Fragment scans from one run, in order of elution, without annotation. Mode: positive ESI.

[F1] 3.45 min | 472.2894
VS (50-100%):
206.1211 236.1313 472.2828
S (20-50%):
137.0636
M (5-20%):
72.0862 107.0536 205.1371 207.1242 220.1363 223.1473 235.1476 237.1346 250.1469 253.1576 276.2102 277.1945 294.2209 306.2207 307.2054 324.2312 455.2566 456.2587
W (0-5%):
112.1160 149.0638 179.0740 278.1980 308.2084

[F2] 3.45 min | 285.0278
VS (50-100%):
92.0542 108.0487 156.0155
M (5-20%):
109.0525 110.0642 130.0206 157.0189
W (0-5%):
93.0567 120.0604 132.0181

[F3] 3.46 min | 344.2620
VS (50-100%):
86.1011 185.1687 229.1578
S (20-50%):
70.0704 72.0859 298.0737
M (5-20%):
87.1043 110.0747 120.0843 132.1068 142.1292 166.0648 183.1524 187.1469 213.1637 230.1612 233.1524 237.1375 245.1888
W (0-5%):
74.0643 147.1183 169.1378 186.1709 197.1324 220.1098 231.1687 244.1686 266.0473

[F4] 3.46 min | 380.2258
VS (50-100%):
187.1479
M (5-20%):
86.1016 101.0756 120.0853 142.1269 143.1229 188.1510
W (0-5%):
74.0651 215.1430

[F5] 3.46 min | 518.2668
VS (50-100%):
159.0956
S (20-50%):
72.0857 86.1018 110.0748 120.0851 129.1077 130.0698 132.1058 195.0806 201.1279 221.0955 229.1570 257.1158 267.1012 289.1424 317.1392 342.1696 374.1962
M (5-20%):
132.0869 136.0792 166.0661 170.0622 187.0758 191.1199 203.1065 206.1180 209.1428 392.2039

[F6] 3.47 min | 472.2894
VS (50-100%):
206.1212 236.1316 472.2827
S (20-50%):
137.0637
M (5-20%):
72.0862 107.0535 205.1372 207.1243 220.1360 235.1475 237.1348 250.1467 276.2101 277.1942 294.2207 306.2205 307.2055 324.2312 455.2570 456.2592
W (0-5%):
112.1164 149.0638 179.0740 223.1467 253.1578 278.1976 308.2084

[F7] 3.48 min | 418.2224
VS (50-100%):
159.0957
S (20-50%):
130.0695 132.0850 170.0633
M (5-20%):
86.1014 124.0428 128.0740 132.1042 134.0641 136.0792 142.0694 143.1213 151.0911 160.0993 171.0678 177.1056 179.0851 180.0697 189.1266 195.0806 221.0957 245.1524 257.1153 289.1423 342.1709
W (0-5%):
153.0691 160.0808 286.1218

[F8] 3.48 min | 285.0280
VS (50-100%):
92.0547 108.0487 156.0155
M (5-20%):
93.0570 109.0530 110.0660 120.0593 130.0203 132.0157 152.0198
W (0-5%):
65.0437 80.0550 157.0218 158.0119

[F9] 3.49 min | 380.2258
VS (50-100%):
187.1475
S (20-50%):
86.1013 142.1263 166.0902
M (5-20%):
74.0647 101.0758 120.0849 143.1249 188.1512 215.1440 249.1287 267.1371 289.2019 290.2094
W (0-5%):
152.1093 169.1358 221.1322 274.1927 275.1990 378.2200

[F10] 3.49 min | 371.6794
VS (50-100%):
86.1017 110.0758 120.0852 217.1365
S (20-50%):
153.0704 175.1232 197.1319 215.1433 245.1309
M (5-20%):
70.0704 83.0654 84.0505 84.0848 111.0599 116.0741 121.0473 129.1046 130.0690 132.1070 136.0796 143.1237 157.1402 159.0965 181.0992 218.1410 233.1665 243.1382 288.2049

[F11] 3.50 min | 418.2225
VS (50-100%):
159.0953
S (20-50%):
130.0694 132.0842 170.0639
M (5-20%):
86.1014 102.0589 110.0750 120.0845 124.0431 130.0900 132.1055 134.0639 135.0593 135.0965 136.0801 142.0688 143.1216 151.0881 156.0818 160.0967 177.1054 179.0836 180.0688 187.1478 195.0799 221.0943 257.1143 289.1416

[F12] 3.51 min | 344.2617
VS (50-100%):
86.1011 185.1685
S (20-50%):
72.0869
M (5-20%):
70.0711 110.0757 120.0854 132.1064 183.1523 213.1650 216.1777 229.1562 231.1738 245.1904
W (0-5%):
84.0866 85.0339 87.1046 132.0834 156.0822 159.0931 186.1736 211.1498

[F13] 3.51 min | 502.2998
VS (50-100%):
236.1316 502.2930
S (20-50%):
307.2052
M (5-20%):
137.0636 235.1472 237.1350 250.1466 253.1575 306.2205 324.2308 485.2668
W (0-5%):
72.0860 179.0739 308.2089 325.2339 486.2697

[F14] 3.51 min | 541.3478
VS (50-100%):
541.3408
S (20-50%):
100.0798 171.1531 206.1205
M (5-20%):
120.0847 207.1260 277.1940 375.2750 393.2887 425.2471
W (0-5%):
86.1017 107.0541 112.1160 136.0795 169.1367 172.1550 187.1106 205.1379 215.1438 220.1350 229.1599 236.1154 243.1375 278.1978 426.2498 442.2717 524.3130 539.2715

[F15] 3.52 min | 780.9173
VS (50-100%):
289.1418 342.1688 374.1952
S (20-50%):
177.1061 195.0800 221.0949 245.1524 257.1154 267.1001 317.1373 408.1896 426.2014 780.9070
M (5-20%):
180.0679 196.1003 213.1262 236.1434 239.1091 290.1454 298.1761 299.1288 312.1967 330.2023 337.1530 343.1705 375.1952 539.2856 764.8946

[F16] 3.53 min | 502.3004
VS (50-100%):
236.1312
S (20-50%):
502.2931
M (5-20%):
137.0636 235.1473 237.1348 250.1464 253.1577 306.2209 307.2057 324.2309 485.2665
W (0-5%):
72.0862 179.0745 279.1379 308.2080 486.2698

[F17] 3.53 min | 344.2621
VS (50-100%):
86.1014 185.1683
S (20-50%):
72.0863 85.0333 239.1317
M (5-20%):
87.1045 95.0905 119.0899 120.0845 137.1004 144.1061 147.0842 165.0954 213.1628 245.1889 285.1352
W (0-5%):
70.0706 109.1054 110.0759 132.1051 182.0543 183.0553 183.1519 209.0341 229.1581 240.1369 267.1237

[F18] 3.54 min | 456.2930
VS (50-100%):
201.0586 220.1362 246.0782 259.0994 288.1247 291.2080 323.0936 439.1900 456.2875
S (20-50%):
72.0867 86.1006 107.0550 110.0758 120.0844 126.1324 159.0953 186.1275 201.1273 214.0531 218.0852 229.1577 256.0630 297.1153 305.1529 316.1220 333.1468 422.1631 439.2620

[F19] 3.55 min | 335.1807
VS (50-100%):
176.1103
S (20-50%):
70.0707 86.1012 120.0835 136.0667 143.1218 158.0993
M (5-20%):
84.0851 105.0723 110.0765 112.0909 119.0754 130.0848 132.0861 137.0639 143.0494 147.0527 147.1158 148.0652 149.0669 159.0987 162.0595 170.0665 177.1137 204.1266 207.0691 274.1218 302.1779

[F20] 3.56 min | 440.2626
VS (50-100%):
147.0480 206.1208
S (20-50%):
204.1052 277.1937 294.2210
M (5-20%):
72.0863 86.1018 107.0540 119.0536 120.0853 148.0515 149.0625 177.0590 187.1481 201.0580 203.1218 205.1100 205.1369 207.1244 220.1366 223.1478 274.1941 276.2102 278.1965 292.2061 295.2247 323.0945 425.2449

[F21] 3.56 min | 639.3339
VS (50-100%):
263.1423 295.1681 313.1790
S (20-50%):
116.0749 120.0852 265.1581 279.1372 293.1519 323.1633 331.1888 341.1732 359.1845 440.2196 470.2324
M (5-20%):
215.1425 218.1063 236.1156 251.1429 264.1455 269.1530 296.1707 297.1472 324.1664 488.2406 506.2511 555.2839 585.2934 621.3160

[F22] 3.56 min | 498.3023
VS (50-100%):
236.1318
S (20-50%):
86.1011 110.0751 120.0847 137.0635 169.1372 217.0854 223.1588 343.2356 408.1453 485.2668 496.2460
M (5-20%):
112.1157 136.0805 147.1171 178.1377 197.1322 206.1246 224.1624 225.0781 235.1471 245.0796 250.1477 251.1519 307.2056 346.2303 495.2904 496.2924

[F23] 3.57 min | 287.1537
VS (50-100%):
215.1289 287.1501
M (5-20%):
107.0532 108.0489 156.0150
W (0-5%):
84.0861 92.0558 95.0910 105.0750 110.0720 121.0702 130.0699 131.0907 137.0643 149.0657 158.0623 159.1193 206.1272 214.1013 216.1336 285.1026 285.1609

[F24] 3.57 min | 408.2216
VS (50-100%):
86.1009 120.0850 166.0912 215.1419
S (20-50%):
102.0593 197.1325 231.1161 277.1216
M (5-20%):
70.0699 110.0751 121.0882 130.0894 136.0814 137.0644 142.1256 155.0854 156.0815 158.0666 159.0948 167.0940 170.1225 201.0961 216.1413 232.1187 236.1271 243.1390 249.1232 391.1673

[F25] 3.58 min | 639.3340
VS (50-100%):
263.1421 295.1680 313.1788
S (20-50%):
116.0747 120.0848 218.1057 236.1160 265.1575 279.1370 293.1525 323.1631 331.1890 341.1737 359.1838 440.2201 470.2306
M (5-20%):
187.1478 200.0954 251.1420 264.1451 269.1529 296.1709 297.1473 314.1813 349.1992 488.2402 555.2822 585.2938

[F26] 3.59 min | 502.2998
VS (50-100%):
236.1313 502.2929
S (20-50%):
137.0635 485.2665
M (5-20%):
86.1016 120.0850 179.0740 229.1581 237.1346 250.1468 307.2051 324.2315 486.2693
W (0-5%):
70.0705 110.0755 235.1462 251.1504 279.1739 306.2208

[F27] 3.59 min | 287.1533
VS (50-100%):
215.1287
M (5-20%):
108.0489 216.1356
W (0-5%):
92.0546 156.0149

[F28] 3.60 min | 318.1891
VS (50-100%):
159.0955
S (20-50%):
132.0846 144.0842
M (5-20%):
130.0690 142.0694 160.0978 170.0634
W (0-5%):
117.0617 158.1223 160.0791 301.1553

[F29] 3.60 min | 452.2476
VS (50-100%):
146.0850
S (20-50%):
100.0800 259.1681
M (5-20%):
86.1011 120.0847 130.0903 147.0879 156.0709 166.0889 213.1644 239.1769 279.1729
W (0-5%):
70.0700 101.0815 159.0959 169.1380 187.1477 201.1264 206.1235 229.1575 241.1575 260.1736 287.1642

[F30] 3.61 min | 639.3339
VS (50-100%):
263.1416 295.1674 313.1780
S (20-50%):
116.0747 120.0847 218.1050 236.1157 251.1412 265.1565 279.1364 293.1520 323.1618 331.1882 341.1732 359.1831 440.2191 470.2298
M (5-20%):
187.1475 200.0949 215.1418 264.1447 269.1520 296.1702 297.1469 349.1987 488.2401 555.2816 585.2919

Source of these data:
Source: Mus musculus
MS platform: impact
Time: day 10 post-infection
Latitude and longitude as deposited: 32.84 N, 117.26 W
Extract: 50% methanol
Method: LC-MS C18 positive ESI, maXis Impact
Health: healthy
Material: feces
Treatment: uninfected control
Infection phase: post
